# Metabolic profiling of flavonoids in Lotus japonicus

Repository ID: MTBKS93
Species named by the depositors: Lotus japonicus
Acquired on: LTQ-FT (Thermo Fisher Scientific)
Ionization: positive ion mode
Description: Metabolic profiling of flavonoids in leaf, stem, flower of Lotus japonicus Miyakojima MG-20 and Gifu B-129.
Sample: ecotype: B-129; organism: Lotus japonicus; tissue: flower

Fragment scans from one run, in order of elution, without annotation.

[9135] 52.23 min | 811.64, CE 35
	736.61 / 100
	680.07 / 34
	801.99 / 16
	737.52 / 16
	788.12 / 15
	722.55 / 9
	681.12 / 8
	666.02 / 8
	728.09 / 6
	438.04 / 6
	792.97 / 6
	793.74 / 5
	723.48 / 5
	789.06 / 4

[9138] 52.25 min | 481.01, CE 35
	440.01 / 100
	439.18 / 17
	440.97 / 16
	457.62 / 15
	456.78 / 4
	455.79 / 2

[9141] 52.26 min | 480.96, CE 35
	440.01 / 100
	439.23 / 17
	441.09 / 16
	457.59 / 14
	438.02 / 9
	456.69 / 5
	458.56 / 2

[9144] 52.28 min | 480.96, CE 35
	440.02 / 100
	438.05 / 57
	439.18 / 16
	440.99 / 15
	457.59 / 14
	455.71 / 7
	456.81 / 4
	454.97 / 2

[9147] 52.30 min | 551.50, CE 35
	324.27 / 100
	494.99 / 33
	438.44 / 26
	325.38 / 18
	210.23 / 16
	389.94 / 9
	211.13 / 7
	542.31 / 6
	243.09 / 6
	485.68 / 6
	500.13 / 5
	536.27 / 4
	185.17 / 4
	437.47 / 4

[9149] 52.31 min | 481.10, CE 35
	440.00 / 100
	439.13 / 17
	440.95 / 14
	457.60 / 13
	456.70 / 3
	458.61 / 2
	438.03 / 2

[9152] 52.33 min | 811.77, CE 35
	736.30 / 100
	737.08 / 94
	680.06 / 65
	787.89 / 29
	801.74 / 24
	438.00 / 22
	793.52 / 20
	788.77 / 15
	665.76 / 13
	722.28 / 12
	680.88 / 11
	666.56 / 10
	737.96 / 8
	722.98 / 8

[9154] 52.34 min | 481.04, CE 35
	440.00 / 100
	439.19 / 21
	457.55 / 18
	440.94 / 17
	456.67 / 4
	437.99 / 2
	458.68 / 2

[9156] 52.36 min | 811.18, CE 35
	736.57 / 100
	680.06 / 48
	788.07 / 19
	737.57 / 19
	665.95 / 12
	722.74 / 10
	681.04 / 9
	793.11 / 9
	438.00 / 7
	801.74 / 6
	794.28 / 4
	308.25 / 3
	456.20 / 3
	788.85 / 3

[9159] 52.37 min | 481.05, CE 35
	439.96 / 100
	441.04 / 17
	457.64 / 14
	438.99 / 13
	456.84 / 5
	438.06 / 2
	458.69 / 2

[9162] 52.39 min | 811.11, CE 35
	736.58 / 100
	680.55 / 37
	737.50 / 30
	679.81 / 27
	788.04 / 21
	437.94 / 13
	722.82 / 13
	793.28 / 10
	666.06 / 10
	801.77 / 8
	789.05 / 7
	681.52 / 5
	735.97 / 5
	538.33 / 3

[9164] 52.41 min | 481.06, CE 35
	440.12 / 100
	438.19 / 48
	439.38 / 18
	457.38 / 17
	440.97 / 11
	455.55 / 7

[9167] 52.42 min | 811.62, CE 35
	736.57 / 100
	680.54 / 28
	679.82 / 24
	737.53 / 20
	788.07 / 17
	802.24 / 10
	722.70 / 10
	666.01 / 9
	793.17 / 6
	793.96 / 6
	437.96 / 6
	723.64 / 5
	788.97 / 5
	456.17 / 4

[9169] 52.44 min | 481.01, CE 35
	440.00 / 100
	441.01 / 16
	457.56 / 13
	438.99 / 10
	437.99 / 5
	456.75 / 4
	458.59 / 3

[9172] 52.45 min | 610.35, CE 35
	397.23 / 100
	448.24 / 75
	398.26 / 28
	449.27 / 24
	577.31 / 23
	436.22 / 14
	195.18 / 11
	365.21 / 10
	578.30 / 10
	368.19 / 8
	236.21 / 6
	366.30 / 6
	450.33 / 4
	592.29 / 4

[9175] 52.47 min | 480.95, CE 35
	440.02 / 100
	438.01 / 25
	457.60 / 16
	441.07 / 15
	439.05 / 12
	456.76 / 5
	455.63 / 4
	458.67 / 2

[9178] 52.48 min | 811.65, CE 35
	736.59 / 100
	680.10 / 40
	737.51 / 22
	722.70 / 12
	681.04 / 11
	802.01 / 11
	788.59 / 10
	787.86 / 10
	666.09 / 8
	793.18 / 7
	438.01 / 7
	794.16 / 5
	801.37 / 4
	727.69 / 3

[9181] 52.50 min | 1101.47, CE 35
	665.33 / 100
	1043.38 / 35
	1083.51 / 23
	647.32 / 22
	666.34 / 14
	892.44 / 12
	485.31 / 12
	1084.57 / 9
	607.39 / 9
	486.29 / 8
	891.63 / 5
	648.35 / 5
	834.39 / 5
	632.35 / 4

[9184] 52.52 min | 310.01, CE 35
	282.00 / 100
	246.07 / 70
	267.95 / 66
	244.04 / 33
	203.97 / 25
	245.05 / 20
	281.22 / 20
	247.08 / 17
	201.98 / 14
	283.08 / 13
	268.90 / 10
	209.11 / 9
	266.98 / 8
	177.06 / 8

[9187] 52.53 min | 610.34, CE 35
	397.23 / 100
	448.23 / 85
	398.18 / 26
	449.20 / 24
	577.31 / 22
	195.07 / 14
	436.16 / 12
	365.23 / 12
	368.28 / 11
	578.40 / 8
	236.32 / 8
	450.35 / 5
	559.99 / 5
	399.41 / 4

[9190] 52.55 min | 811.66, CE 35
	736.55 / 100
	680.09 / 41
	737.53 / 21
	801.90 / 13
	681.10 / 11
	666.01 / 10
	788.37 / 10
	722.64 / 9
	787.74 / 9
	437.97 / 6
	793.52 / 6
	723.58 / 5
	456.17 / 3
	727.23 / 3

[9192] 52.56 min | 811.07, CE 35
	737.08 / 100
	736.36 / 98
	680.09 / 69
	788.13 / 35
	722.64 / 21
	793.27 / 13
	680.99 / 13
	438.09 / 10
	666.66 / 10
	665.86 / 10
	801.69 / 7
	727.73 / 6
	789.23 / 5
	723.53 / 4

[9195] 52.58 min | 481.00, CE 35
	440.02 / 100
	440.99 / 19
	439.16 / 18
	457.52 / 17
	456.67 / 5
	438.01 / 2

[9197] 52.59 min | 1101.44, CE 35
	665.33 / 100
	1043.36 / 35
	1083.54 / 24
	647.34 / 21
	485.35 / 12
	892.42 / 11
	607.32 / 10
	486.29 / 9
	666.28 / 8
	891.62 / 7
	1084.59 / 7
	339.21 / 5
	834.31 / 4
	859.40 / 4

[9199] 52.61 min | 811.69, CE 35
	736.61 / 100
	680.06 / 36
	737.53 / 23
	788.11 / 15
	793.65 / 10
	801.74 / 10
	722.59 / 10
	665.99 / 7
	681.00 / 7
	438.17 / 6
	789.05 / 6
	727.70 / 5
	802.49 / 4
	723.53 / 3

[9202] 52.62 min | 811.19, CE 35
	736.62 / 100
	679.84 / 36
	737.62 / 30
	680.57 / 24
	788.15 / 17
	801.65 / 12
	437.94 / 11
	666.14 / 10
	722.50 / 7
	667.02 / 6
	789.14 / 6
	681.35 / 5
	793.92 / 5
	723.32 / 5

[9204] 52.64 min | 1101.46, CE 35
	665.32 / 100
	1043.39 / 38
	647.36 / 24
	1083.57 / 22
	485.38 / 14
	892.39 / 11
	666.32 / 11
	607.35 / 10
	486.27 / 8
	1084.71 / 7
	891.50 / 6
	648.37 / 5
	339.24 / 5
	632.33 / 5

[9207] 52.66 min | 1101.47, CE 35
	665.31 / 100
	1043.41 / 36
	1083.59 / 24
	647.33 / 21
	485.34 / 13
	892.38 / 12
	666.27 / 11
	486.27 / 9
	607.28 / 9
	1084.65 / 7
	891.40 / 6
	339.21 / 5
	632.41 / 4
	648.46 / 4

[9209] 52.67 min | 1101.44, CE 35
	665.30 / 100
	1043.36 / 49
	666.30 / 38
	647.24 / 25
	892.34 / 19
	1083.62 / 18
	486.18 / 17
	485.28 / 17
	607.25 / 13
	1044.38 / 11
	988.60 / 10
	1084.81 / 9
	648.20 / 8
	632.63 / 7

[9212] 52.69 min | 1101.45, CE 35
	665.23 / 100
	1043.38 / 38
	1083.58 / 25
	647.27 / 20
	892.32 / 16
	666.24 / 16
	485.32 / 12
	607.30 / 11
	1084.69 / 9
	486.28 / 9
	648.37 / 6
	632.36 / 5
	339.12 / 5
	504.28 / 4

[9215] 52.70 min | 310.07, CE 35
	282.09 / 100
	246.06 / 73
	267.98 / 69
	244.10 / 38
	204.04 / 25
	281.28 / 23
	245.07 / 21
	247.05 / 19
	201.98 / 17
	283.16 / 13
	267.21 / 12
	209.09 / 10
	268.91 / 9
	177.10 / 9

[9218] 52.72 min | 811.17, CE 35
	736.46 / 100
	737.16 / 81
	679.85 / 39
	680.61 / 37
	788.08 / 25
	666.13 / 16
	722.42 / 11
	793.63 / 10
	723.11 / 9
	789.15 / 7
	437.99 / 7
	727.74 / 6
	801.72 / 6
	681.59 / 5

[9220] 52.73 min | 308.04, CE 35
	244.05 / 100
	279.97 / 92
	265.97 / 61
	201.95 / 32
	245.14 / 22
	267.04 / 13
	281.00 / 11
	175.07 / 10
	209.06 / 9
	208.02 / 9
	246.21 / 5
	282.09 / 4
	180.07 / 3
	203.01 / 3

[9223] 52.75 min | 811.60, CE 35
	736.58 / 100
	680.05 / 35
	737.57 / 17
	788.08 / 17
	681.06 / 9
	801.76 / 9
	437.93 / 8
	666.15 / 7
	722.40 / 6
	793.24 / 5
	723.14 / 5
	789.00 / 4
	794.13 / 4
	727.63 / 3

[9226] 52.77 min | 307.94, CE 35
	244.00 / 100
	279.99 / 94
	265.92 / 63
	202.05 / 33
	245.15 / 27
	266.95 / 18
	281.09 / 15
	209.16 / 12
	175.01 / 11
	208.12 / 9
	216.12 / 4
	180.04 / 3
	238.03 / 3
	223.01 / 3

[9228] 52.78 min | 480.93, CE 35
	440.10 / 100
	438.11 / 64
	439.36 / 18
	457.39 / 15
	440.96 / 8
	455.71 / 7

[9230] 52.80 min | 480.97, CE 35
	440.04 / 100
	438.07 / 59
	439.34 / 21
	440.99 / 17
	457.61 / 15
	455.56 / 8
	456.73 / 5
	458.67 / 2

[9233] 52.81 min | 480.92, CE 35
	440.11 / 100
	438.18 / 84
	439.40 / 21
	457.42 / 17
	455.59 / 11
	440.98 / 6

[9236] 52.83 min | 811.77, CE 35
	737.04 / 100
	736.37 / 95
	680.14 / 75
	788.13 / 27
	801.80 / 24
	666.09 / 17
	722.67 / 17
	681.11 / 15
	793.80 / 13
	438.06 / 11
	727.95 / 9
	738.04 / 8
	789.05 / 8
	792.94 / 6

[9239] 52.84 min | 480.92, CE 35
	440.00 / 100
	439.19 / 23
	437.91 / 18
	440.98 / 16
	457.61 / 16
	456.77 / 4
	455.63 / 4

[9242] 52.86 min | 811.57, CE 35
	736.58 / 100
	680.07 / 37
	737.52 / 22
	788.10 / 14
	801.84 / 12
	722.61 / 8
	681.00 / 8
	666.53 / 7
	665.78 / 6
	438.00 / 6
	793.19 / 4
	794.07 / 4
	789.10 / 4
	723.61 / 3

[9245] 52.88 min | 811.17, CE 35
	736.37 / 100
	737.06 / 95
	680.07 / 76
	788.10 / 25
	681.02 / 19
	722.64 / 18
	666.02 / 17
	793.21 / 12
	438.02 / 11
	801.76 / 10
	727.71 / 8
	737.93 / 7
	794.07 / 6
	788.86 / 6

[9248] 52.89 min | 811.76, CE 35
	736.39 / 100
	737.06 / 100
	679.86 / 46
	680.56 / 39
	788.14 / 29
	801.80 / 27
	722.63 / 17
	666.07 / 14
	738.08 / 12
	793.24 / 11
	438.01 / 11
	667.09 / 8
	723.51 / 6
	788.98 / 6

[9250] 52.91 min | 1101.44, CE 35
	665.32 / 100
	1043.42 / 36
	1083.58 / 23
	647.31 / 20
	892.37 / 14
	485.33 / 12
	607.36 / 9
	486.25 / 8
	666.27 / 7
	1084.65 / 6
	834.38 / 5
	891.41 / 5
	632.40 / 4
	859.37 / 4

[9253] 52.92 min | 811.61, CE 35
	737.09 / 100
	736.31 / 72
	680.09 / 43
	801.79 / 33
	788.52 / 16
	793.85 / 13
	787.81 / 12
	680.84 / 12
	666.58 / 7
	456.16 / 7
	437.99 / 7
	665.85 / 7
	722.48 / 6
	792.77 / 5

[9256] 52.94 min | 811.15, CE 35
	736.57 / 100
	680.55 / 26
	737.46 / 23
	679.81 / 22
	788.10 / 21
	793.68 / 8
	665.81 / 8
	723.09 / 7
	801.80 / 7
	722.35 / 7
	438.04 / 6
	727.61 / 5
	666.56 / 5
	789.19 / 5

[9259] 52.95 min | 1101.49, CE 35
	665.33 / 100
	1043.37 / 33
	647.33 / 23
	1083.56 / 23
	666.28 / 13
	485.36 / 12
	892.43 / 11
	486.26 / 9
	1084.67 / 8
	607.36 / 8
	891.62 / 6
	648.33 / 5
	834.35 / 4
	339.22 / 4

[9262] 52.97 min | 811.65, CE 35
	736.60 / 100
	680.55 / 24
	679.82 / 20
	737.56 / 19
	788.07 / 16
	801.75 / 15
	723.04 / 9
	666.09 / 7
	789.04 / 6
	437.96 / 6
	793.17 / 6
	722.33 / 5
	727.64 / 4
	681.46 / 3

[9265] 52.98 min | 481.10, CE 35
	440.01 / 100
	439.17 / 17
	441.08 / 16
	457.54 / 16
	456.46 / 3
	458.77 / 2

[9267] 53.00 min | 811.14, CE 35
	737.04 / 100
	736.39 / 96
	680.12 / 80
	788.59 / 19
	722.63 / 18
	787.84 / 18
	681.13 / 15
	793.22 / 13
	801.75 / 12
	665.85 / 11
	666.58 / 11
	738.08 / 8
	438.13 / 8
	794.11 / 6

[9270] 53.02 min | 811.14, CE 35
	736.65 / 100
	680.65 / 25
	679.80 / 24
	737.55 / 18
	788.46 / 13
	666.10 / 9
	437.96 / 8
	787.76 / 8
	801.69 / 7
	722.36 / 5
	723.14 / 5
	793.17 / 4
	727.59 / 4
	671.96 / 3

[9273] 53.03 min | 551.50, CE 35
	324.25 / 100
	494.99 / 35
	325.26 / 22
	438.21 / 18
	210.22 / 15
	438.86 / 14
	389.98 / 10
	211.13 / 8
	486.06 / 7
	499.89 / 6
	243.22 / 5
	542.26 / 5
	185.07 / 5
	437.59 / 5

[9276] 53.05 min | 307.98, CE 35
	244.01 / 100
	280.03 / 94
	265.90 / 65
	202.01 / 29
	245.03 / 24
	266.92 / 13
	281.06 / 13
	209.16 / 10
	175.07 / 10
	208.15 / 8
	180.04 / 4
	237.95 / 4
	223.02 / 4
	216.04 / 3

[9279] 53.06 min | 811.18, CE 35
	736.83 / 100
	680.67 / 24
	680.05 / 22
	788.19 / 14
	722.79 / 11
	736.22 / 6
	793.24 / 6
	666.06 / 6
	666.78 / 6
	728.22 / 4
	794.15 / 3
	789.15 / 3
	723.75 / 2

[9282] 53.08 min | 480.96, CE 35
	439.96 / 100
	440.94 / 17
	457.57 / 16
	438.97 / 14
	438.00 / 10
	456.62 / 4
	458.65 / 2

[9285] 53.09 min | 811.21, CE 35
	736.61 / 100
	680.04 / 37
	737.58 / 14
	788.59 / 10
	666.16 / 9
	787.82 / 8
	722.68 / 8
	680.90 / 7
	793.28 / 7
	801.79 / 7
	727.86 / 4
	438.01 / 4
	728.70 / 3
	681.55 / 3

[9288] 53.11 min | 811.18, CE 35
	737.15 / 100
	736.40 / 94
	680.10 / 74
	788.03 / 22
	722.63 / 17
	666.07 / 17
	681.11 / 15
	437.94 / 11
	801.73 / 10
	789.09 / 9
	793.23 / 8
	727.74 / 6
	723.56 / 5
	666.98 / 5

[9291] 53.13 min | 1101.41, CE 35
	665.28 / 100
	1043.38 / 29
	666.24 / 29
	1083.56 / 21
	647.28 / 17
	892.48 / 14
	486.30 / 10
	1084.58 / 9
	891.59 / 9
	485.25 / 8
	1044.50 / 8
	607.49 / 7
	648.34 / 6
	834.36 / 5

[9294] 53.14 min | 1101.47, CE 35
	665.27 / 100
	1043.39 / 33
	1083.57 / 22
	647.35 / 22
	485.37 / 13
	892.38 / 13
	666.39 / 10
	486.34 / 10
	607.31 / 9
	1084.55 / 8
	891.53 / 6
	648.36 / 5
	339.17 / 5
	632.35 / 4

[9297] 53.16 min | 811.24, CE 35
	736.58 / 100
	680.49 / 21
	737.53 / 21
	679.85 / 20
	438.00 / 12
	666.13 / 11
	788.20 / 11
	793.25 / 10
	722.57 / 10
	801.73 / 7
	681.25 / 5
	727.86 / 5
	671.50 / 4
	794.63 / 4
